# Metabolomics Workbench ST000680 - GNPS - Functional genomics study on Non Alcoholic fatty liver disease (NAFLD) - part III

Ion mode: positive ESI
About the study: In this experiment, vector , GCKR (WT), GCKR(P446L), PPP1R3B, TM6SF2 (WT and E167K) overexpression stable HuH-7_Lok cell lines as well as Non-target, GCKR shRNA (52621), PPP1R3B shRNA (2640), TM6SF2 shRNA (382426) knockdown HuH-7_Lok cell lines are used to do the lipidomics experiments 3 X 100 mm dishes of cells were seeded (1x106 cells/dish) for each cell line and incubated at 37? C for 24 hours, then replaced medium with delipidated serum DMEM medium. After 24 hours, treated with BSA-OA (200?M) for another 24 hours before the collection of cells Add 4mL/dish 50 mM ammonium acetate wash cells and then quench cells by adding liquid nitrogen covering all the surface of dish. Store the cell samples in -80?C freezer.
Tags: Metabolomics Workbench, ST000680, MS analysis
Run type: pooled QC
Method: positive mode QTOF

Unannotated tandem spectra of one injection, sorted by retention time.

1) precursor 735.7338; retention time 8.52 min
strong (> 15 %): 88.1118; 735.7294
weak (≤ 15 %): 185.0752; 264.2765; 630.6005; 630.6229; 648.6324; 648.6540

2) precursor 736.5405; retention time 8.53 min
strong (> 15 %): 736.5486
weak (≤ 15 %): 74.0956; 74.1043; 88.1107; 264.2634; 336.1898; 431.2834; 431.3180; 630.6091; 630.6377; 631.6136; 648.6290; 676.4642; 683.5788; 685.5434; 692.5977; 701.5482; 701.5869; 701.6625; 718.6461; 719.5204; 719.6183

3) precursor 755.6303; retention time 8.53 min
strong (> 15 %): 755.6199
weak (≤ 15 %): 59.0642; 74.0955; 365.1352; 370.3468; 670.5825; 670.5995; 670.6230

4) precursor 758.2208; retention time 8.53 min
strong (> 15 %): 281.0507; 758.2209
weak (≤ 15 %): 147.0652; 207.0306; 221.0842; 267.0012; 295.1021; 326.9661; 341.0167; 355.0684; 369.1210; 415.0366; 429.0879; 474.9970; 503.1071; 755.7969

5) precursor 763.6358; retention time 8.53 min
strong (> 15 %): 763.6285
weak (≤ 15 %): 59.0614; 59.0686; 101.1055; 184.0715; 185.0762; 222.0800; 224.0743; 282.0503; 282.2834; 283.0432; 327.9710; 342.9991; 358.0644; 369.3492; 370.3516; 505.1107; 507.0984; 508.1051; 703.5547; 722.3741; 746.7676

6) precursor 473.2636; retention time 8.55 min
strong (> 15 %): 473.2656
weak (≤ 15 %): 59.0632; 59.0705; 88.1112; 413.0482; 413.2620; 413.2792

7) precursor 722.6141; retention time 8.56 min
strong (> 15 %): 369.3530; 705.5026
weak (≤ 15 %): 59.0622; 319.2318; 451.1979; 579.3314; 607.5577; 631.6118; 663.4368; 687.5591; 687.5902; 705.5327

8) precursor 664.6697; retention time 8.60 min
strong (> 15 %): 495.2639; 496.2676; 552.3322; 608.3914; 646.6426
weak (≤ 15 %): 59.0605; 278.2838; 279.2867; 280.2900; 327.0830; 370.3558; 383.1422; 384.1485; 439.2021; 440.2109; 551.3262; 552.3826; 607.3931; 629.5311; 629.5569; 647.5338; 647.6446

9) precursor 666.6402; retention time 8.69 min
strong (> 15 %): 264.2680; 630.6143; 631.5677; 648.6279; 666.6379
weak (≤ 15 %): 252.2697; 282.2784; 339.2847; 367.3149; 369.3456; 371.3152; 384.3865; 497.2758; 498.2720; 553.3367; 554.3353; 610.3995; 617.5833; 618.6231; 631.6491; 649.6039; 649.6647

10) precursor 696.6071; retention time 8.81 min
strong (> 15 %): 369.3507; 581.5433
weak (≤ 15 %): 59.0643; 147.1160; 149.1309; 161.1313; 175.1495; 215.1816; 233.2281; 247.2364; 259.2383; 293.2088; 311.2194; 620.6271; 661.5408; 679.4269; 679.5578; 679.5898; 696.6162

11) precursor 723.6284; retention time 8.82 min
strong (> 15 %): 607.3882; 663.4507; 706.4877; 706.5138; 723.6246
weak (≤ 15 %): 59.0622; 88.1129; 323.2265; 369.3529; 370.3572; 495.2537; 495.2742; 551.3000; 551.3236; 580.3640; 608.5766; 632.6519; 663.5213; 664.4660; 664.6629; 688.5920; 721.2203

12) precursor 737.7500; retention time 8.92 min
strong (> 15 %): 88.1131; 737.7488
weak (≤ 15 %): 264.2695; 282.2789; 579.5353; 614.6201; 632.6339; 650.6449; 702.5828; 720.5145; 735.3707

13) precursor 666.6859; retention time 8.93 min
strong (> 15 %): 59.0631; 301.1302; 313.2755; 369.3493; 384.3402; 441.2072; 497.2700; 498.2889; 553.3298; 554.3254; 575.5138; 593.5203; 599.5640; 609.4202; 610.4041; 613.6190; 630.6548; 631.5565; 648.6526; 648.6829; 649.5850; 649.6501

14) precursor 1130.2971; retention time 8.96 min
strong (> 15 %): 1130.2942
weak (≤ 15 %): 266.9979; 281.0508; 297.0828; 341.0180; 355.0660; 371.1002; 429.0881; 445.1163; 503.1071; 519.1372; 593.1654; 1126.6681

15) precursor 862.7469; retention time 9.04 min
strong (> 15 %): 827.7071; 862.7383
weak (≤ 15 %): 497.4397; 545.4557; 547.4643; 549.4913; 551.4908; 563.4593; 571.4648; 573.4639; 573.4885; 575.4924; 577.5016; 589.4698; 589.4931; 591.4844; 599.4832; 599.5048; 601.5137; 617.5245; 809.6950; 845.7137

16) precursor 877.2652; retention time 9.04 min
strong (> 15 %): 877.2650
weak (≤ 15 %): 59.0616; 123.1243; 184.0759; 575.4942; 575.5224; 577.5126; 601.4961; 601.5262; 841.7306; 842.7423

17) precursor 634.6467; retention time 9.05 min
strong (> 15 %): 616.6343; 634.6487
weak (≤ 15 %): 133.0850; 252.2658; 264.2614; 265.1819; 265.2722; 266.2818; 268.2829; 268.3199; 273.2063; 284.2939; 291.2338; 368.3896; 491.3019; 614.6428; 617.4050; 617.4267

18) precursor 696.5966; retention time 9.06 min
strong (> 15 %): 369.3508; 581.5381; 696.5991
weak (≤ 15 %): 147.1147; 203.1781; 275.2069; 293.2119; 311.2260; 313.2804; 370.3566; 397.3307; 437.3642; 439.3814; 495.4328; 661.5345; 661.6049; 661.6405; 678.6511; 678.6819; 679.4172; 679.5853; 679.6151

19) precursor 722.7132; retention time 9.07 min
strong (> 15 %): 59.0620; 369.3542; 425.3655; 722.7117
weak (≤ 15 %): 423.3477; 437.3563; 449.3687; 451.2148; 453.3880; 463.3882; 465.3924; 477.3823; 533.4516; 561.4948; 575.5059; 607.5674; 646.6555; 663.4501; 687.6629; 704.6924; 705.4862; 720.2593

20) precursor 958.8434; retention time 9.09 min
strong (> 15 %): 88.1125; 663.4511; 680.4915; 923.7405
weak (≤ 15 %): 59.0653; 367.3303; 369.3501; 495.2675; 577.5125; 601.5026; 603.5508; 604.5253; 605.5417; 607.3843; 607.4191; 639.4968; 641.5190; 645.5660; 667.5380; 759.6335; 923.7787; 941.7445

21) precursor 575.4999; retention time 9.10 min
strong (> 15 %): 149.0240; 150.0265; 205.0840; 206.0897; 279.1584; 280.1634
weak (≤ 15 %): 111.1153; 137.1297; 149.1329; 296.1792; 297.1906; 557.5769

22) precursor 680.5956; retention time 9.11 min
strong (> 15 %): 495.2660; 551.3265; 607.3892; 663.4529
weak (≤ 15 %): 367.3331; 369.3501; 383.1419; 439.2054; 645.5624

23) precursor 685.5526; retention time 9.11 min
strong (> 15 %): 411.3480; 412.3504; 439.3786; 440.3813; 467.4088; 468.4120; 496.4439; 524.4781
weak (≤ 15 %): 155.1396; 183.1745; 239.2353; 299.1990; 317.2102; 342.0154; 369.3540; 383.3224; 384.3168; 429.0908; 495.4385; 523.4719; 552.4983; 552.5253

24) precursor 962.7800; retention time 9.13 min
strong (> 15 %): 601.5179; 927.7463; 962.7688
weak (≤ 15 %): 291.2079; 309.2186; 339.2884; 370.3615; 597.4779; 599.5015; 603.5330; 621.4950; 623.5057; 625.5250; 645.4767; 645.5076; 647.5011; 684.6281; 880.6891; 909.7164; 909.7665; 944.7637; 945.8208

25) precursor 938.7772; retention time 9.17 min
strong (> 15 %): 601.5180; 903.7435; 938.7756
weak (≤ 15 %): 267.2094; 283.2040; 285.2216; 311.2385; 339.2851; 575.5036; 576.5079; 577.5157; 599.5031; 603.5360; 621.4854; 623.5025; 625.5184; 647.5067; 885.7367; 920.7799; 921.7551

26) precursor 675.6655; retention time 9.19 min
strong (> 15 %): 360.3517; 640.6268
weak (≤ 15 %): 658.6360; 675.6645

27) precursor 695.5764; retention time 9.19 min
strong (> 15 %): 580.5382; 695.5854
weak (≤ 15 %): 135.1148; 147.1159; 189.1636; 254.2506; 257.2248; 309.2404; 327.2101; 327.2421; 367.3343; 369.3502; 407.2608; 579.5273; 579.5526; 642.6504; 646.6174; 653.3246; 660.5435; 677.4988; 678.5223; 678.5462

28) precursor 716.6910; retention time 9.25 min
strong (> 15 %): 59.0628; 716.6871
weak (≤ 15 %): 699.5110; 699.5447; 699.5936; 699.6146

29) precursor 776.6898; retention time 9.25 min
strong (> 15 %): 88.1129; 369.3455; 392.2941; 503.3669; 523.4711; 549.4806; 577.4979; 577.5269; 591.3713; 601.5140; 640.5982; 640.6286; 675.6605; 715.4321; 716.4763; 716.4905; 716.6180; 741.7449; 758.5849; 759.5754; 759.7252; 759.7524

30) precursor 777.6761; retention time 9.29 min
strong (> 15 %): 777.6674
weak (≤ 15 %): 59.0639; 88.1193; 571.4641; 695.5927; 717.4432; 759.6060; 759.6281
